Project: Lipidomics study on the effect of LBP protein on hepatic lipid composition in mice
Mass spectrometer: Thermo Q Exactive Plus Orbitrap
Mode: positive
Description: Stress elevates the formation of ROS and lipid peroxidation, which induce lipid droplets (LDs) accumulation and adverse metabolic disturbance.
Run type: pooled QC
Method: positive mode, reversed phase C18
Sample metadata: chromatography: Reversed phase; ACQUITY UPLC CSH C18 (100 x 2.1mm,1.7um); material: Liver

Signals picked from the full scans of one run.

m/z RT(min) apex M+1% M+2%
936.8050 15.02 4.4e6 65 -
547.4712 15.02 1.2e6 - -
934.7460 15.04 5.1e6 82 -
908.7907 15.04 2.7e6 70 -
840.7986 15.04 1.0e6 - -
960.7562 15.06 2.4e6 77 -
337.2726 15.06 1.1e6 - -
936.7591 15.08 8.3e6 65 -
1471.9522 15.08 6.2e6 106 -
712.6442 15.08 2.7e6 42 -
235.6919 15.08 2.6e6 - -
934.8000 15.08 2.5e6 - -
636.6647 15.08 2.2e6 - -
366.7453 15.08 1.9e6 44 -
1497.0381 15.08 1.8e6 - -
235.9426 15.08 1.7e6 - -
366.9963 15.08 1.6e6 - -
617.5134 15.08 1.3e6 46 -
366.7590 15.08 9.1e5 - -
962.7724 15.10 4.7e6 68 -
942.6390 15.10 2.7e6 - -
983.7811 15.10 1.5e6 - -
822.7512 15.10 1.4e6 - -
595.4718 15.10 1.1e6 - -
808.7378 15.10 1.0e6 - -
1552.1051 15.10 1.0e6 - -
990.8105 15.10 1.0e6 - -
367.0097 15.10 9.3e5 - -
980.7683 15.12 7.0e6 74 -
1076.8628 15.12 6.6e6 80 -
248.1883 15.12 5.1e6 - -
1062.8481 15.12 4.3e6 90 -
248.4392 15.12 3.5e6 - -
928.7381 15.12 3.2e6 80 -
248.1963 15.12 2.9e6 - -
997.7239 15.12 2.6e6 63 -
248.4471 15.12 1.9e6 - -
1048.8291 15.12 1.9e6 - -
875.7101 15.12 1.2e6 - -
598.4906 15.12 1.1e6 - -
878.7221 15.14 1.1e7 71 -
962.8213 15.14 5.2e6 - -
977.8336 15.14 5.2e6 36 -
301.2250 15.14 4.3e6 - -
808.7000 15.14 3.2e6 40 -
892.6338 15.14 2.3e6 64 -
223.4383 15.14 1.6e6 - -
285.2202 15.14 8.4e5 - -
848.7678 15.16 7.4e6 44 -
834.7549 15.16 5.2e6 40 -
964.7897 15.16 4.7e6 83 -
235.6842 15.16 4.1e6 - -
1042.7863 15.16 4.0e6 72 46
235.9350 15.16 2.8e6 - -
947.7086 15.16 2.8e6 72 -
998.8141 15.16 2.6e6 54 -
491.4081 15.16 2.0e6 - -
984.7931 15.16 1.7e6 - -
908.7295 15.16 1.6e6 - -
523.4499 15.16 1.3e6 - -
769.6299 15.16 1.2e6 - -
963.6798 15.16 9.9e5 - -
533.5256 15.17 1.6e7 31 -
1018.7842 15.17 1.2e7 74 -
889.7662 15.17 8.5e6 - -
834.7153 15.17 6.6e6 58 -
1026.8487 15.17 6.5e6 78 -
1012.8330 15.17 4.7e6 78 -
820.7285 15.17 4.1e6 43 -
678.6751 15.17 3.8e6 65 -
800.7472 15.17 3.3e6 - -
861.7743 15.17 2.9e6 - -
216.6768 15.17 2.6e6 - -
660.6648 15.17 2.5e6 - -
216.6834 15.17 1.7e6 - -
569.4550 15.17 1.2e6 - -
493.4245 15.17 1.2e6 - -
904.7371 15.19 9.3e6 - -
915.7819 15.19 7.2e6 - -
1475.9915 15.19 4.5e6 100 52
798.6735 15.19 2.7e6 - -
216.9281 15.19 1.5e6 - -
836.7304 15.21 4.7e6 35 -
1517.0174 15.21 4.5e6 85 -
625.5186 15.21 4.1e6 44 -
1497.9672 15.21 1.4e6 - -
887.6504 15.21 1.1e6 - -
1156.3394 15.23 1.4e7 100 94
1155.3246 15.23 6.1e6 - -
1170.3418 15.23 3.4e6 90 77
1169.3431 15.23 2.4e6 - -
282.3245 15.23 2.1e6 - -
282.5741 15.23 2.0e6 - -
986.8151 15.23 2.0e6 52 -
282.0744 15.23 1.9e6 - -
229.4320 15.23 1.1e6 - -
900.7999 15.24 1.5e7 56 24
519.4400 15.24 4.5e6 25 -
934.7459 15.24 3.6e6 75 -
204.4241 15.24 2.5e6 - -
892.8403 15.24 2.2e6 - -
858.7502 15.24 1.8e6 - -
899.7010 15.24 1.6e6 - -
229.1809 15.24 1.5e6 - -
1456.0025 15.24 1.4e6 - -
1499.9878 15.24 1.4e6 - -
229.4382 15.24 1.1e6 - -
229.1875 15.24 1.0e6 - -
216.9339 15.24 9.9e5 - -
802.6899 15.26 1.3e7 58 -
886.7865 15.26 1.0e7 54 -
821.6622 15.26 5.4e6 52 19
204.1732 15.26 4.4e6 - -
897.6916 15.26 4.1e6 - -
204.1793 15.26 3.1e6 - -
873.7713 15.26 3.0e6 - -
960.7596 15.26 2.2e6 - -
799.6777 15.26 2.0e6 56 -
837.6369 15.26 1.7e6 - -
204.4298 15.26 1.7e6 - -
922.6972 15.26 1.2e6 - -
963.7729 15.26 1.1e6 - -
840.6575 15.26 1.0e6 - -
222.6774 15.26 1.0e6 - -
930.7524 15.28 1.2e7 73 -
852.7055 15.28 1.0e7 54 -
905.7393 15.28 6.3e6 - -
860.7717 15.28 5.1e6 - -
857.7343 15.28 2.1e6 - -
795.6474 15.28 1.9e6 53 -
874.7834 15.30 7.4e6 57 -
1455.0018 15.30 1.6e6 - -
517.4244 15.30 1.4e6 - -
832.7331 15.30 1.1e6 - -
954.7522 15.32 1.3e7 68 -
1519.0287 15.32 2.0e6 59 -
210.0790 15.32 9.6e5 - -
764.5203 15.32 9.3e5 - -
1002.8474 15.33 1.2e7 73 32
988.8329 15.33 9.3e6 76 -
923.7078 15.33 9.2e6 78 30
925.8002 15.33 4.5e6 - -
910.7863 15.33 4.4e6 69 -
882.7465 15.33 3.8e6 - -
845.6639 15.33 3.4e6 64 -
210.1733 15.33 2.5e6 - -
939.6834 15.33 2.2e6 61 -
210.1791 15.33 1.5e6 - -
621.4871 15.33 1.5e6 - -
210.4245 15.33 1.4e6 - -
546.4585 15.33 1.0e6 - -
980.7687 15.35 3.0e6 78 -
495.4401 15.35 2.3e6 - -
999.7409 15.35 2.1e6 - -
624.5064 15.35 1.5e6 - -
577.5168 15.35 1.4e6 - -
230.1928 15.35 1.3e6 - -
854.7208 15.37 1.5e7 61 -
1052.8628 15.37 8.7e6 71 -
860.7295 15.37 8.7e6 62 -
973.7246 15.37 8.5e6 75 -
864.7618 15.37 8.4e6 59 -
242.1884 15.37 6.1e6 - -
1038.8472 15.37 6.0e6 67 -
1022.8147 15.37 5.6e6 59 58
1019.7895 15.37 4.9e6 - -
242.4393 15.37 4.4e6 - -
936.8000 15.37 3.7e6 - -
242.1960 15.37 3.0e6 - -
242.4469 15.37 2.4e6 - -
248.6931 15.37 1.4e6 - -
926.8138 15.39 8.9e6 68 29
912.8023 15.39 7.5e6 73 -
1044.7999 15.39 5.3e6 89 40
847.6774 15.39 4.4e6 62 -
752.6738 15.39 3.6e6 - -
871.6762 15.39 3.5e6 - -
630.6173 15.39 2.7e6 - -
210.6832 15.39 2.4e6 - -
1425.9745 15.39 2.3e6 112 -
944.8171 15.39 1.8e6 - -
1416.9858 15.39 1.8e6 - -
825.6968 15.39 1.3e6 - -
880.7373 15.41 1.3e7 - -
1443.0028 15.41 1.1e7 88 36
1026.8479 15.41 4.2e6 - -
899.7837 15.41 3.5e6 - -
545.4555 15.41 3.5e6 - -
1012.8341 15.41 3.1e6 - -
947.7092 15.41 2.7e6 - -
1014.8461 15.41 1.8e6 - -
210.9339 15.41 1.6e6 - -
521.4558 15.41 1.6e6 - -
952.8299 15.43 1.6e7 68 -
938.8163 15.43 1.2e7 65 -
916.7938 15.43 1.2e7 62 -
976.8309 15.43 8.7e6 61 -
962.8160 15.43 7.7e6 48 -
217.1875 15.43 6.5e6 - -
873.6923 15.43 6.2e6 78 -
223.1806 15.43 5.5e6 - -
571.4707 15.43 5.4e6 39 -
897.6948 15.43 4.5e6 85 -
547.4711 15.43 4.1e6 - -
217.4383 15.43 3.8e6 - -
223.4318 15.43 3.4e6 - -
223.1877 15.43 3.4e6 - -
851.7086 15.43 3.3e6 - -
235.6844 15.43 2.9e6 27 -
223.4382 15.43 2.2e6 - -
217.1808 15.44 9.4e6 17 -
602.5225 15.44 6.9e6 - -
217.4317 15.44 5.6e6 - -
778.6903 15.46 1.6e7 57 15
1451.9911 15.46 1.4e7 77 42
229.6845 15.46 8.7e6 - -
229.6918 15.46 5.4e6 - -
229.9353 15.46 5.2e6 - -
229.9426 15.46 3.7e6 - -
1474.9753 15.46 1.9e6 - -
269.2257 15.48 8.9e6 - -
966.7533 15.48 6.8e6 66 -
575.5021 15.48 4.7e6 50 -
806.7145 15.48 3.1e6 - -
969.8286 15.48 2.3e6 - -
964.8333 15.49 1.3e7 75 -
1020.8003 15.49 1.1e7 82 -
223.6916 15.49 8.8e6 - -
597.4875 15.49 8.1e6 47 -
1495.0325 15.49 7.8e6 90 -
951.8160 15.49 5.6e6 - -
223.9425 15.49 5.2e6 - -
877.7270 15.49 4.6e6 - -
878.7268 15.49 4.3e6 - -
627.5346 15.49 2.4e6 - -
960.7940 15.49 2.4e6 - -
603.5282 15.49 1.5e6 - -
223.6848 15.51 1.3e7 - -
223.9355 15.51 8.0e6 - -
866.7710 15.51 2.0e6 - -
949.7235 15.53 1.6e7 52 25
945.6584 15.53 1.1e7 - -
945.8835 15.53 1.0e7 - -
881.7401 15.53 9.0e6 - -
1000.8313 15.53 6.5e6 90 -
647.5029 15.53 5.5e6 - -
986.8045 15.53 3.6e6 - -
301.2216 15.53 3.5e6 - -
236.1963 15.54 1.1e7 - -
930.7521 15.54 7.6e6 73 -
236.4470 15.54 7.4e6 - -
938.7747 15.57 4.0e6 83 -
1230.3567 15.58 8.1e6 - -
956.7692 15.60 8.7e6 71 -
1039.8501 15.60 6.1e6 44 -
1052.8622 15.61 9.1e6 79 -
242.1886 15.61 8.5e6 30 -
973.7251 15.61 7.4e6 65 -
1022.8136 15.61 6.4e6 58 -
864.6948 15.61 6.4e6 - -
863.6909 15.61 6.0e6 - -
242.4395 15.61 5.6e6 - -
624.5074 15.61 3.1e6 - -
982.7845 15.61 2.8e6 84 -
248.6929 15.61 2.2e6 - -
890.7781 15.63 1.3e7 57 -
938.8204 15.63 1.1e7 53 -
855.7247 15.63 1.1e7 - -
953.8337 15.63 8.9e6 53 -
217.1811 15.63 8.8e6 19 -
595.4718 15.63 2.3e6 - -
274.2733 15.63 2.3e6 - -
571.4718 15.63 2.0e6 - -
740.6757 15.65 9.3e6 44 -
916.7928 15.65 7.8e6 - -
873.6936 15.65 7.2e6 63 -
217.4319 15.65 5.7e6 - -
912.8016 15.65 3.5e6 - -
217.4384 15.65 2.9e6 - -
1746.4608 15.65 1.9e6 - -
898.7707 15.66 1.4e7 30 -
899.7087 15.66 1.2e7 54 22
210.6774 15.66 4.9e6 - -
850.7818 15.66 2.9e6 - -
577.5167 15.66 2.6e6 - -
210.9283 15.66 2.5e6 - -
915.6823 15.66 1.7e6 - -
634.5418 15.66 1.3e6 - -
836.7320 15.68 4.3e6 - -
966.8390 15.68 3.1e6 - -
928.8229 15.68 1.7e6 - -
833.7351 15.70 2.9e6 - -
876.8005 15.72 1.3e7 59 -
862.7875 15.72 8.8e6 58 -
975.8186 15.72 8.4e6 85 -
797.6619 15.72 5.8e6 - -
951.7399 15.72 5.6e6 51 -
1030.8752 15.72 5.4e6 74 -
849.7694 15.72 3.6e6 - -
936.7647 15.72 3.1e6 - -
960.7948 15.72 1.9e6 - -
663.4522 15.72 1.5e6 - -
1004.8631 15.73 1.4e7 78 27
990.8488 15.73 1.1e7 82 30
921.8793 15.73 8.4e6 - -
519.4397 15.73 8.1e6 44 -
623.5031 15.73 7.1e6 - -
888.8031 15.73 5.9e6 80 -
236.6923 15.73 5.4e6 - -
495.4399 15.73 5.1e6 - -
823.6763 15.73 3.8e6 72 -
961.7981 15.73 3.6e6 - -
236.6995 15.73 2.8e6 - -
230.4394 15.75 1.5e7 - -
925.7233 15.75 1.3e7 78 28
230.1959 15.75 1.1e7 - -
921.6627 15.75 8.5e6 - -
204.6774 15.75 8.0e6 - -
230.4467 15.75 7.1e6 - -
521.4557 15.75 4.8e6 - -
903.7427 15.75 4.5e6 - -
204.9283 15.75 4.3e6 - -
962.8043 15.75 3.6e6 - -
859.7498 15.75 3.5e6 - -
902.8155 15.77 1.0e7 58 27
862.7458 15.77 6.7e6 65 -
892.7931 15.77 4.9e6 66 -
204.6833 15.77 4.6e6 - -
1619.4086 15.77 3.0e6 - -
204.9340 15.77 2.5e6 - -
1695.4395 15.77 2.2e6 - -
1472.0389 15.78 8.1e6 - -
958.7834 15.78 5.9e6 88 -
545.4559 15.78 4.9e6 - -
1023.8203 15.78 3.5e6 - -
1454.0075 15.78 3.3e6 60 -
547.4713 15.80 1.1e7 55 -
928.8301 15.80 1.1e7 74 -
914.8169 15.80 1.0e7 60 -
211.4319 15.80 9.8e6 - -
236.1886 15.80 7.5e6 - -
211.1875 15.80 7.3e6 - -
849.6929 15.80 5.1e6 - -
242.6928 15.80 4.0e6 - -
211.4381 15.80 3.9e6 - -
918.8050 15.80 2.8e6 - -
1721.4600 15.80 2.8e6 124 -
976.7427 15.80 2.1e6 - -
827.7121 15.82 5.6e6 74 -
1697.4550 15.82 5.3e6 105 76
1671.4363 15.82 4.6e6 74 -
1445.0162 15.82 2.3e6 93 -
217.6916 15.84 1.1e7 - -
875.7081 15.84 9.7e6 46 -
871.6566 15.84 8.7e6 - -
853.7266 15.84 8.0e6 - -
217.9424 15.84 7.3e6 - -
901.7985 15.84 4.1e6 - -
269.2257 15.85 1.5e7 23 -
1723.4721 15.87 6.0e6 108 -
571.4709 15.87 4.4e6 - -
879.7422 15.89 1.6e7 56 -
888.7635 15.89 1.5e7 67 -
224.4464 15.89 1.5e7 - -
926.8090 15.89 1.3e7 - -
901.7223 15.89 1.2e7 62 -
1749.4842 15.89 6.5e6 130 -
953.8335 15.89 5.8e6 - -
549.4870 15.89 5.7e6 - -
1775.4977 15.89 5.1e6 127 -
1747.4732 15.89 2.6e6 - -
301.2257 15.91 1.5e7 - -
914.7774 15.91 8.3e6 65 27
230.1960 15.94 1.6e7 - -
921.6621 15.94 1.4e7 - -
230.4468 15.94 1.1e7 - -
576.5055 15.94 1.0e7 - -
925.7259 15.94 9.0e6 47 -
647.5033 15.94 7.7e6 - -
903.7395 15.94 6.5e6 71 -
1774.4909 15.94 2.9e6 - -
236.6925 15.96 1.6e7 - -
921.8789 15.96 1.4e7 - -
236.9433 15.96 1.1e7 - -
1016.8642 15.96 7.2e6 - -
236.7000 15.96 7.1e6 - -
1030.8780 15.96 6.1e6 85 -
236.9508 15.96 4.5e6 - -
912.7889 15.98 2.2e6 - -
603.5294 15.98 2.0e6 - -
597.4875 16.00 1.0e7 - -
962.8051 16.00 2.2e6 - -
892.7953 16.02 4.7e6 - -
951.7402 16.02 4.2e6 79 -
888.7627 16.05 1.0e7 - -
928.8288 16.05 6.9e6 - -
942.8457 16.05 5.3e6 - -
958.7837 16.05 5.1e6 82 -
214.6856 16.05 4.2e6 - -
918.8103 16.05 3.8e6 - -
